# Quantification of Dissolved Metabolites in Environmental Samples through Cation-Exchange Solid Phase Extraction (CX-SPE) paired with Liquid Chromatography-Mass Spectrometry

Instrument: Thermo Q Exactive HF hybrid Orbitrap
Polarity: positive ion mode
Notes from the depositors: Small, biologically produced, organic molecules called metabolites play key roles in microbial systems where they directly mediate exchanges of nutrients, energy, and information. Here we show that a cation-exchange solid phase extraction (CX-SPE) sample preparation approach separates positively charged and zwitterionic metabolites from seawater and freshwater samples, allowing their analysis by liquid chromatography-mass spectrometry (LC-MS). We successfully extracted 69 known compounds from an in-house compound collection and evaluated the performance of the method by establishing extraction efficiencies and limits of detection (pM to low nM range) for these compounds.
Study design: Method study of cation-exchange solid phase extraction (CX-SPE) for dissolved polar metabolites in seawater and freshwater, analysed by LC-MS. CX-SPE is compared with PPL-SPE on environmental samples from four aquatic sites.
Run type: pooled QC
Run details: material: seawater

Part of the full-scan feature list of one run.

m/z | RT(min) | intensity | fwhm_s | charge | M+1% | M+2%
118.069 | 4.45 | 1.7e4 | 14 | - | - | -
410.375 | 4.47 | 1.9e4 | 16 | - | - | -
88.022 | 4.47 | 1.8e4 | 14 | - | - | -
252.138 | 4.48 | 2.4e4 | 24 | - | - | -
153.077 | 4.48 | 2.3e4 | 11 | - | - | -
163.087 | 4.48 | 2.1e4 | 36 | - | - | -
85.040 | 4.48 | 1.9e4 | 8 | - | - | -
240.124 | 4.48 | 1.7e4 | 15 | - | - | -
410.184 | 4.48 | 1.7e4 | 8 | - | - | -
308.197 | 4.50 | 2.5e4 | 30 | - | - | -
255.220 | 4.50 | 2.1e4 | 10 | - | - | -
109.102 | 4.51 | 2.1e4 | 15 | - | - | -
136.051 | 4.53 | 2.1e4 | 12 | - | - | -
208.097 | 4.53 | 1.8e4 | 10 | - | - | -
73.066 | 4.53 | 1.7e4 | 14 | - | - | -
82.053 | 4.53 | 1.7e4 | 12 | - | - | -
105.045 | 4.54 | 1.2e5 | 11 | - | - | -
67.030 | 4.54 | 2.0e4 | 14 | - | - | -
258.243 | 4.54 | 2.0e4 | 17 | - | - | -
147.984 | 4.54 | 1.7e4 | 7 | - | - | -
227.117 | 4.56 | 6.1e4 | 13 | - | - | -
512.504 | 4.56 | 3.0e4 | 45 | - | - | -
358.234 | 4.56 | 2.3e4 | 18 | - | - | -
340.123 | 4.56 | 2.0e4 | 15 | - | - | -
217.107 | 4.56 | 1.9e4 | 15 | - | - | -
243.134 | 4.56 | 1.7e4 | 4 | - | - | -
78.956 | 4.57 | 2.4e4 | 60 | - | - | -
366.211 | 4.57 | 2.2e4 | 14 | - | - | -
136.076 | 4.61 | 3.3e4 | 84 | - | - | -
247.166 | 4.61 | 2.2e4 | 22 | - | - | -
277.155 | 4.61 | 2.1e4 | 10 | - | - | -
135.056 | 4.61 | 2.0e4 | 11 | - | - | -
234.185 | 4.61 | 1.8e4 | 11 | - | - | -
447.161 | 4.62 | 4.3e4 | 68 | - | - | -
167.045 | 4.62 | 3.2e4 | 22 | - | - | -
384.979 | 4.62 | 2.0e4 | 10 | - | - | -
398.265 | 4.62 | 2.0e4 | 25 | - | - | -
120.066 | 4.62 | 1.9e4 | 24 | - | - | -
167.155 | 4.64 | 2.0e4 | 12 | - | - | -
198.113 | 4.66 | 2.6e4 | 37 | - | - | -
245.114 | 4.66 | 2.5e4 | 70 | - | - | -
151.033 | 4.66 | 2.1e4 | 20 | - | - | -
370.187 | 4.66 | 2.1e4 | 21 | - | - | -
242.285 | 4.66 | 2.0e4 | 9 | - | - | -
115.095 | 4.66 | 1.9e4 | 13 | - | - | -
318.301 | 4.66 | 1.8e4 | 10 | - | - | -
294.033 | 4.67 | 3.6e4 | 120 | - | - | -
100.087 | 4.67 | 2.8e4 | 81 | - | - | -
164.107 | 4.67 | 1.7e4 | 13 | - | - | -
225.123 | 4.67 | 1.6e4 | 6 | - | - | -
117.066 | 4.69 | 9.5e4 | 14 | - | - | -
103.087 | 4.69 | 7.7e4 | 4 | - | - | -
96.056 | 4.69 | 6.9e4 | 20 | - | - | -
467.147 | 4.69 | 3.2e4 | 73 | - | - | -
120.102 | 4.69 | 3.1e4 | 11 | - | - | -
405.136 | 4.69 | 2.8e4 | 9 | - | - | -
117.103 | 4.69 | 2.7e4 | 64 | - | - | -
137.071 | 4.69 | 2.6e4 | 129 | - | - | -
134.097 | 4.69 | 2.5e4 | 12 | - | - | -
97.051 | 4.69 | 2.2e4 | 5 | - | - | -
410.184 | 4.69 | 2.1e4 | 17 | - | - | -
167.118 | 4.69 | 2.1e4 | 7 | - | - | -
137.046 | 4.70 | 5.9e4 | 15 | - | - | -
232.119 | 4.70 | 2.7e4 | 13 | - | - | -
108.045 | 4.70 | 2.2e4 | 17 | - | - | -
252.123 | 4.70 | 1.9e4 | 8 | - | - | -
199.049 | 4.72 | 2.6e4 | 107 | - | - | -
301.203 | 4.72 | 2.3e4 | 27 | - | - | -
84.045 | 4.72 | 2.0e4 | 19 | - | - | -
152.071 | 4.73 | 2.7e4 | 36 | - | - | -
210.059 | 4.73 | 2.1e4 | 14 | - | - | -
355.103 | 4.73 | 2.1e4 | 22 | - | - | -
95.050 | 4.73 | 1.9e4 | 16 | - | - | -
106.066 | 4.75 | 2.1e4 | 9 | - | - | -
105.034 | 4.75 | 1.8e4 | 12 | - | - | -
188.129 | 4.76 | 1.8e4 | 5 | - | - | -
384.157 | 4.78 | 2.8e4 | 29 | - | - | -
340.123 | 4.78 | 2.5e4 | 22 | - | - | -
82.053 | 4.78 | 2.4e4 | 8 | - | - | -
104.108 | 4.78 | 2.1e4 | 17 | - | - | -
114.067 | 4.78 | 1.6e4 | 9 | - | - | -
708.512 | 4.80 | 1.9e4 | 7 | - | - | -
91.051 | 4.81 | 3.2e4 | 126 | - | - | -
493.328 | 4.81 | 2.2e4 | 8 | - | - | -
153.066 | 4.83 | 2.4e4 | 33 | - | - | -
88.051 | 4.83 | 2.2e4 | 10 | - | - | -
120.066 | 4.84 | 2.4e4 | 14 | - | - | -
173.081 | 4.84 | 2.1e4 | 14 | - | - | -
93.035 | 4.86 | 3.0e4 | 121 | - | - | -
234.186 | 4.86 | 2.0e4 | 13 | - | - | -
484.178 | 4.87 | 3.9e4 | 26 | - | - | -
398.265 | 4.87 | 2.5e4 | 20 | - | - | -
167.082 | 4.87 | 2.3e4 | 22 | - | - | -
216.067 | 4.87 | 2.2e4 | 15 | - | - | -
410.375 | 4.87 | 2.2e4 | 10 | - | - | -
226.211 | 4.87 | 1.9e4 | 11 | - | - | -
177.114 | 4.87 | 1.9e4 | 4 | - | - | -
370.187 | 4.87 | 1.7e4 | 7 | - | - | -
277.155 | 4.87 | 1.6e4 | 14 | - | - | -
405.200 | 4.89 | 7.5e4 | 124 | - | - | -
503.125 | 4.89 | 6.5e4 | 77 | - | - | -
85.029 | 4.89 | 3.6e4 | 29 | - | - | -
178.058 | 4.89 | 2.8e4 | 143 | - | - | -
163.087 | 4.89 | 2.5e4 | 23 | - | - | -
536.166 | 4.89 | 1.9e4 | 26 | - | - | -
149.060 | 4.89 | 1.9e4 | 6 | - | - | -
533.443 | 4.89 | 1.6e4 | 11 | - | - | -
479.193 | 4.91 | 1.2e5 | 27 | 1 | 23 | -
420.121 | 4.91 | 7.5e4 | 118 | - | - | -
133.064 | 4.91 | 4.7e4 | 337 | - | - | -
140.071 | 4.91 | 4.6e4 | 33 | - | - | -
134.118 | 4.91 | 3.9e4 | 27 | - | - | -
141.114 | 4.91 | 3.6e4 | 62 | - | - | -
445.667 | 4.91 | 3.1e4 | 24 | - | - | -
244.264 | 4.91 | 2.2e4 | 14 | - | - | -
244.118 | 4.91 | 2.1e4 | 26 | - | - | -
132.056 | 4.91 | 1.9e4 | 8 | - | - | -
153.077 | 4.91 | 1.7e4 | 14 | - | - | -
198.149 | 4.92 | 2.5e4 | 53 | - | - | -
224.100 | 4.92 | 2.4e4 | 50 | - | - | -
135.067 | 4.92 | 2.1e4 | 7 | - | - | -
344.229 | 4.92 | 2.0e4 | 6 | - | - | -
170.129 | 4.92 | 1.8e4 | 6 | - | - | -
110.097 | 4.94 | 2.6e4 | 15 | - | - | -
346.010 | 4.94 | 2.3e4 | 31 | - | - | -
466.991 | 4.94 | 2.0e4 | 11 | - | - | -
161.096 | 4.94 | 1.7e4 | 8 | - | - | -
185.129 | 4.95 | 2.3e4 | 10 | - | - | -
329.171 | 4.95 | 2.2e4 | 8 | - | - | -
412.993 | 4.95 | 2.2e4 | 16 | - | - | -
180.160 | 4.97 | 3.0e4 | 163 | - | - | -
474.145 | 4.97 | 3.0e4 | 48 | - | - | -
170.118 | 4.97 | 2.7e4 | 30 | - | - | -
540.536 | 4.97 | 2.6e4 | 42 | - | - | -
86.097 | 4.97 | 2.3e4 | 27 | - | - | -
150.092 | 4.97 | 2.2e4 | 24 | - | - | -
399.347 | 4.97 | 2.0e4 | 14 | - | - | -
150.078 | 4.98 | 2.0e4 | 7 | - | - | -
131.118 | 4.98 | 2.0e4 | 18 | - | - | -
227.212 | 5.00 | 9.4e4 | 291 | - | - | -
656.254 | 5.00 | 6.0e4 | 86 | - | - | -
312.276 | 5.00 | 5.4e4 | 31 | - | - | -
282.030 | 5.00 | 5.2e4 | 200 | - | - | -
261.160 | 5.00 | 2.8e4 | 45 | - | - | -
173.071 | 5.00 | 2.2e4 | 14 | - | - | -
337.185 | 5.00 | 2.1e4 | 12 | - | - | -
216.067 | 5.00 | 2.1e4 | 12 | - | - | -
286.202 | 5.00 | 1.9e4 | 13 | - | - | -
432.389 | 5.00 | 1.7e4 | 10 | - | - | -
126.086 | 5.02 | 2.8e4 | 141 | - | - | -
166.123 | 5.02 | 2.3e4 | 20 | - | - | -
384.979 | 5.02 | 2.2e4 | 17 | - | - | -
67.030 | 5.02 | 2.1e4 | 44 | - | - | -
88.022 | 5.02 | 1.7e4 | 5 | - | - | -
175.098 | 5.03 | 3.0e4 | 72 | - | - | -
144.102 | 5.03 | 2.7e4 | 73 | - | - | -
227.580 | 5.03 | 2.3e4 | 37 | - | - | -
153.077 | 5.03 | 2.1e4 | 24 | - | - | -
148.112 | 5.03 | 1.9e4 | 8 | - | - | -
194.998 | 5.03 | 1.8e4 | 8 | - | - | -
172.153 | 5.05 | 4.5e4 | 25 | - | - | -
119.036 | 5.05 | 2.9e4 | 17 | - | - | -
102.067 | 5.05 | 2.4e4 | 62 | - | - | -
137.071 | 5.05 | 2.3e4 | 7 | - | - | -
461.274 | 5.05 | 1.8e4 | 7 | - | - | -
146.081 | 5.06 | 3.2e4 | 60 | - | - | -
110.080 | 5.06 | 2.9e4 | 131 | - | - | -
279.160 | 5.06 | 2.7e4 | 78 | - | - | -
550.710 | 5.06 | 2.5e4 | 8 | - | - | -
391.190 | 5.06 | 2.2e4 | 13 | - | - | -
198.113 | 5.06 | 2.0e4 | 14 | - | - | -
154.087 | 5.06 | 2.0e4 | 21 | - | - | -
113.060 | 5.06 | 1.7e4 | 12 | - | - | -
137.059 | 5.08 | 9.2e4 | 18 | - | - | -
404.079 | 5.08 | 6.1e4 | 15 | - | - | -
442.275 | 5.08 | 5.8e4 | 226 | - | - | -
680.481 | 5.08 | 3.5e4 | 92 | - | - | -
431.101 | 5.08 | 2.9e4 | 16 | - | - | -
411.261 | 5.08 | 2.8e4 | 96 | - | - | -
118.069 | 5.08 | 2.6e4 | 48 | - | - | -
301.203 | 5.08 | 2.3e4 | 14 | - | - | -
493.328 | 5.08 | 1.9e4 | 6 | - | - | -
371.328 | 5.08 | 1.9e4 | 17 | - | - | -
75.094 | 5.08 | 1.7e4 | 10 | - | - | -
126.111 | 5.08 | 1.7e4 | 13 | - | - | -
347.150 | 5.09 | 9.5e4 | 20 | - | - | -
386.043 | 5.09 | 4.3e4 | 17 | - | - | -
139.098 | 5.09 | 2.5e4 | 28 | - | - | -
398.126 | 5.09 | 2.4e4 | 34 | - | - | -
464.994 | 5.09 | 2.4e4 | 14 | - | - | -
430.019 | 5.09 | 2.2e4 | 11 | - | - | -
256.264 | 5.09 | 1.9e4 | 6 | - | - | -
164.107 | 5.09 | 1.9e4 | 29 | - | - | -
422.203 | 5.09 | 1.8e4 | 9 | - | - | -
82.049 | 5.09 | 1.8e4 | 4 | - | - | -
443.033 | 5.09 | 1.8e4 | 7 | - | - | -
167.090 | 5.09 | 1.8e4 | 8 | - | - | -
244.154 | 5.09 | 1.7e4 | 8 | - | - | -
97.042 | 5.11 | 5.3e4 | 17 | - | - | -
141.047 | 5.11 | 4.6e4 | 25 | - | - | -
154.098 | 5.12 | 4.7e4 | 26 | - | - | -
252.123 | 5.12 | 2.0e4 | 12 | - | - | -
281.150 | 5.12 | 1.9e4 | 16 | - | - | -
155.082 | 5.14 | 2.9e4 | 63 | - | - | -
149.038 | 5.14 | 2.6e4 | 53 | - | - | -
103.956 | 5.14 | 2.0e4 | 7 | - | - | -
533.444 | 5.14 | 1.9e4 | 14 | - | - | -
314.180 | 5.14 | 1.9e4 | 16 | - | - | -
487.655 | 5.16 | 4.8e4 | 32 | - | - | -
444.096 | 5.16 | 3.7e4 | 18 | - | - | -
86.097 | 5.16 | 1.8e4 | 7 | - | - | -
94.053 | 5.16 | 1.7e4 | 9 | - | - | -
112.051 | 5.17 | 7.5e4 | 35 | - | - | -
302.223 | 5.17 | 3.7e4 | 183 | - | - | -
540.536 | 5.17 | 2.4e4 | 12 | - | - | -
325.225 | 5.17 | 2.2e4 | 8 | - | - | -
152.071 | 5.17 | 2.1e4 | 30 | - | - | -
112.095 | 5.17 | 1.9e4 | 16 | - | - | -
371.093 | 5.19 | 3.3e4 | 70 | - | - | -
391.190 | 5.20 | 2.6e4 | 7 | - | - | -
553.219 | 5.20 | 2.1e4 | 20 | - | - | -
616.265 | 5.20 | 1.8e4 | 7 | - | - | -
182.081 | 5.20 | 1.7e4 | 6 | - | - | -
741.231 | 5.22 | 2.1e4 | 7 | - | - | -
286.202 | 5.22 | 1.9e4 | 7 | - | - | -
189.066 | 5.23 | 4.2e4 | 39 | - | - | -
151.012 | 5.23 | 1.9e4 | 16 | - | - | -
107.071 | 5.25 | 2.7e4 | 15 | - | - | -
158.097 | 5.25 | 2.5e4 | 36 | - | - | -
211.932 | 5.25 | 2.3e4 | 7 | - | - | -
84.045 | 5.25 | 1.8e4 | 7 | - | - | -
105.045 | 5.26 | 1.3e5 | 10 | - | - | -
358.234 | 5.26 | 3.1e4 | 107 | - | - | -
708.513 | 5.26 | 2.5e4 | 24 | - | - | -
216.124 | 5.26 | 2.4e4 | 16 | - | - | -
258.169 | 5.26 | 2.2e4 | 35 | - | - | -
255.207 | 5.26 | 2.1e4 | 35 | - | - | -
177.114 | 5.26 | 2.0e4 | 7 | - | - | -
370.234 | 5.26 | 2.0e4 | 16 | - | - | -
150.078 | 5.26 | 1.7e4 | 7 | - | - | -
289.176 | 5.26 | 1.6e4 | 7 | - | - | -
147.056 | 5.28 | 2.9e4 | 62 | - | - | -
150.092 | 5.28 | 2.2e4 | 15 | - | - | -
244.264 | 5.28 | 2.2e4 | 16 | - | - | -
167.118 | 5.28 | 2.1e4 | 24 | - | - | -
115.051 | 5.29 | 2.2e4 | 17 | - | - | -
91.051 | 5.29 | 2.0e4 | 7 | - | - | -
245.113 | 5.31 | 2.9e4 | 45 | - | - | -
173.071 | 5.31 | 2.4e4 | 27 | - | - | -
261.160 | 5.31 | 2.3e4 | 18 | - | - | -
663.454 | 5.31 | 2.2e4 | 25 | - | - | -
449.265 | 5.33 | 2.7e4 | 10 | - | - | -
382.201 | 5.33 | 2.4e4 | 18 | - | - | -
540.536 | 5.33 | 2.3e4 | 34 | - | - | -
392.192 | 5.33 | 2.2e4 | 14 | - | - | -
399.347 | 5.33 | 2.2e4 | 9 | - | - | -
227.577 | 5.33 | 1.9e4 | 6 | - | - | -
153.091 | 5.33 | 1.7e4 | 6 | - | - | -
314.180 | 5.34 | 2.4e4 | 6 | - | - | -
283.166 | 5.34 | 2.3e4 | 30 | - | - | -
370.187 | 5.34 | 2.2e4 | 19 | - | - | -
388.254 | 5.34 | 1.8e4 | 8 | - | - | -
141.984 | 5.34 | 1.7e4 | 7 | - | - | -
161.096 | 5.36 | 2.9e4 | 29 | - | - | -
297.192 | 5.36 | 2.5e4 | 30 | - | - | -
509.577 | 5.37 | 2.0e4 | 6 | - | - | -
165.139 | 5.37 | 1.7e4 | 9 | - | - | -
191.143 | 5.39 | 1.6e4 | 8 | - | - | -
297.160 | 5.40 | 3.4e4 | 98 | - | - | -
533.351 | 5.40 | 2.5e4 | 26 | - | - | -
430.020 | 5.40 | 2.4e4 | 11 | - | - | -
167.093 | 5.40 | 2.2e4 | 27 | - | - | -
398.266 | 5.40 | 2.0e4 | 14 | - | - | -
224.092 | 5.40 | 1.6e4 | 11 | - | - | -
127.073 | 5.42 | 1.1e5 | 335 | - | - | -
678.998 | 5.42 | 7.6e4 | 39 | - | - | -
315.218 | 5.42 | 2.9e4 | 190 | - | - | -
227.184 | 5.42 | 2.4e4 | 7 | - | - | -
100.088 | 5.42 | 2.2e4 | 10 | - | - | -
118.111 | 5.42 | 2.2e4 | 8 | - | - | -
362.900 | 5.42 | 2.0e4 | 4 | - | - | -
218.212 | 5.42 | 2.0e4 | 11 | - | - | -
385.197 | 5.42 | 1.9e4 | 8 | - | - | -
591.404 | 5.42 | 1.9e4 | 10 | - | - | -
464.993 | 5.42 | 1.9e4 | 7 | - | - | -
277.155 | 5.42 | 1.8e4 | 23 | - | - | -
118.117 | 5.43 | 5.1e4 | 44 | - | - | -
198.186 | 5.43 | 3.4e4 | 80 | - | - | -
207.124 | 5.43 | 2.7e4 | 46 | - | - | -
281.150 | 5.43 | 2.5e4 | 23 | - | - | -
150.113 | 5.43 | 2.1e4 | 42 | - | - | -
329.171 | 5.43 | 1.8e4 | 29 | - | - | -
167.155 | 5.43 | 1.7e4 | 12 | - | - | -
331.202 | 5.45 | 3.8e4 | 183 | - | - | -
294.952 | 5.45 | 3.7e4 | 152 | - | - | -
520.356 | 5.45 | 3.6e4 | 41 | - | - | -
217.107 | 5.45 | 2.7e4 | 36 | - | - | -
300.195 | 5.45 | 2.3e4 | 13 | - | - | -
182.118 | 5.45 | 2.3e4 | 22 | - | - | -
167.118 | 5.45 | 1.8e4 | 8 | - | - | -
115.095 | 5.45 | 1.6e4 | 18 | - | - | -
114.067 | 5.46 | 1.1e5 | 19 | - | - | -
269.035 | 5.46 | 1.1e5 | 219 | - | - | -
257.165 | 5.46 | 9.0e4 | 253 | - | - | -
323.175 | 5.46 | 4.9e4 | 42 | - | - | -
572.632 | 5.46 | 3.3e4 | 31 | - | - | -
531.145 | 5.46 | 3.3e4 | 54 | - | - | -
412.993 | 5.46 | 2.5e4 | 31 | - | - | -
406.057 | 5.46 | 2.3e4 | 20 | - | - | -
388.197 | 5.46 | 2.3e4 | 21 | - | - | -
141.066 | 5.46 | 2.2e4 | 42 | - | - | -
240.123 | 5.46 | 1.8e4 | 7 | - | - | -
100.040 | 5.48 | 3.3e4 | 28 | - | - | -
234.186 | 5.48 | 2.2e4 | 16 | - | - | -
110.080 | 5.48 | 2.0e4 | 10 | - | - | -
247.166 | 5.48 | 2.0e4 | 12 | - | - | -
258.243 | 5.48 | 2.0e4 | 7 | - | - | -
149.060 | 5.48 | 1.8e4 | 11 | - | - | -
209.013 | 5.49 | 2.1e4 | 27 | - | - | -
370.187 | 5.49 | 1.9e4 | 9 | - | - | -
98.061 | 5.51 | 2.8e4 | 67 | - | - | -
273.147 | 5.51 | 2.4e4 | 8 | - | - | -
103.956 | 5.51 | 2.2e4 | 33 | - | - | -
91.051 | 5.51 | 2.1e4 | 14 | - | - | -
139.098 | 5.53 | 3.2e4 | 67 | - | - | -
225.123 | 5.53 | 2.5e4 | 20 | - | - | -
208.097 | 5.53 | 1.9e4 | 7 | - | - | -
164.107 | 5.53 | 1.6e4 | 7 | - | - | -
258.157 | 5.54 | 4.5e4 | 35 | - | - | -
313.144 | 5.54 | 3.2e4 | 221 | - | - | -
198.113 | 5.54 | 2.2e4 | 16 | - | - | -
504.985 | 5.54 | 2.0e4 | 6 | - | - | -
313.176 | 5.56 | 1.3e5 | 120 | - | - | -
136.994 | 5.56 | 1.2e5 | 27 | - | - | -
236.082 | 5.56 | 3.3e4 | 185 | - | - | -
84.081 | 5.56 | 2.9e4 | 122 | - | - | -
493.328 | 5.56 | 2.5e4 | 30 | - | - | -
279.160 | 5.56 | 2.3e4 | 20 | - | - | -
328.202 | 5.56 | 2.3e4 | 16 | - | - | -
255.207 | 5.56 | 2.1e4 | 15 | - | - | -
121.085 | 5.56 | 1.8e4 | 7 | - | - | -
132.056 | 5.57 | 2.3e4 | 34 | - | - | -
135.081 | 5.57 | 2.0e4 | 11 | - | - | -
172.097 | 5.57 | 1.8e4 | 19 | - | - | -
243.150 | 5.59 | 1.0e5 | 395 | - | - | -
126.078 | 5.59 | 3.5e4 | 115 | - | - | -
97.065 | 5.59 | 3.0e4 | 58 | - | - | -
137.071 | 5.59 | 2.6e4 | 39 | - | - | -
398.994 | 5.59 | 2.5e4 | 13 | - | - | -
202.108 | 5.59 | 2.1e4 | 27 | - | - | -
381.178 | 5.59 | 1.9e4 | 7 | - | - | -
123.941 | 5.60 | 4.0e4 | 40 | - | - | -
220.134 | 5.60 | 3.0e4 | 132 | - | - | -
96.056 | 5.60 | 2.8e4 | 26 | - | - | -
112.095 | 5.60 | 2.0e4 | 17 | - | - | -
232.119 | 5.62 | 2.9e4 | 54 | - | - | -
167.118 | 5.62 | 2.3e4 | 6 | - | - | -
124.112 | 5.62 | 2.1e4 | 8 | - | - | -
398.265 | 5.62 | 1.7e4 | 6 | - | - | -
117.066 | 5.63 | 3.9e4 | 27 | - | - | -
294.134 | 5.65 | 2.9e4 | 40 | - | - | -
315.301 | 5.65 | 2.7e4 | 21 | - | - | -
261.160 | 5.65 | 2.4e4 | 7 | - | - | -
167.045 | 5.65 | 2.2e4 | 8 | - | - | -
154.087 | 5.66 | 2.3e4 | 19 | - | - | -
136.076 | 5.66 | 2.1e4 | 29 | - | - | -
100.088 | 5.66 | 1.6e4 | 10 | - | - | -
143.084 | 5.68 | 1.2e5 | 5 | - | - | -
353.208 | 5.68 | 3.8e4 | 174 | - | - | -
280.170 | 5.68 | 3.6e4 | 80 | - | - | -
399.347 | 5.68 | 2.9e4 | 11 | - | - | -
259.149 | 5.68 | 2.9e4 | 33 | - | - | -
244.264 | 5.68 | 2.2e4 | 16 | - | - | -
168.102 | 5.68 | 2.0e4 | 12 | - | - | -
226.123 | 5.68 | 1.6e4 | 11 | - | - | -
420.007 | 5.69 | 4.3e4 | 23 | - | - | -
132.066 | 5.69 | 4.1e4 | 19 | - | - | -
320.058 | 5.69 | 4.0e4 | 40 | - | - | -
181.113 | 5.69 | 3.3e4 | 47 | - | - | -
178.058 | 5.69 | 3.2e4 | 125 | - | - | -
281.150 | 5.69 | 2.4e4 | 6 | - | - | -
224.092 | 5.69 | 2.2e4 | 14 | - | - | -
182.081 | 5.69 | 2.2e4 | 18 | - | - | -
209.129 | 5.69 | 2.1e4 | 7 | - | - | -
174.113 | 5.69 | 2.0e4 | 32 | - | - | -
167.154 | 5.69 | 1.9e4 | 12 | - | - | -
318.301 | 5.69 | 1.9e4 | 5 | - | - | -
251.991 | 5.71 | 4.7e4 | 78 | - | - | -
61.062 | 5.71 | 2.4e4 | 75 | - | - | -
164.107 | 5.71 | 2.3e4 | 9 | - | - | -
118.111 | 5.71 | 2.3e4 | 17 | - | - | -
397.399 | 5.71 | 2.3e4 | 8 | - | - | -
273.147 | 5.71 | 2.1e4 | 12 | - | - | -
489.011 | 5.72 | 7.7e4 | 35 | - | - | -
223.977 | 5.72 | 4.6e4 | 181 | - | - | -
424.599 | 5.72 | 3.9e4 | 32 | - | - | -
288.145 | 5.72 | 3.1e4 | 48 | - | - | -
246.134 | 5.72 | 2.8e4 | 107 | - | - | -
113.060 | 5.72 | 2.4e4 | 17 | - | - | -
616.123 | 5.72 | 2.2e4 | 20 | - | - | -
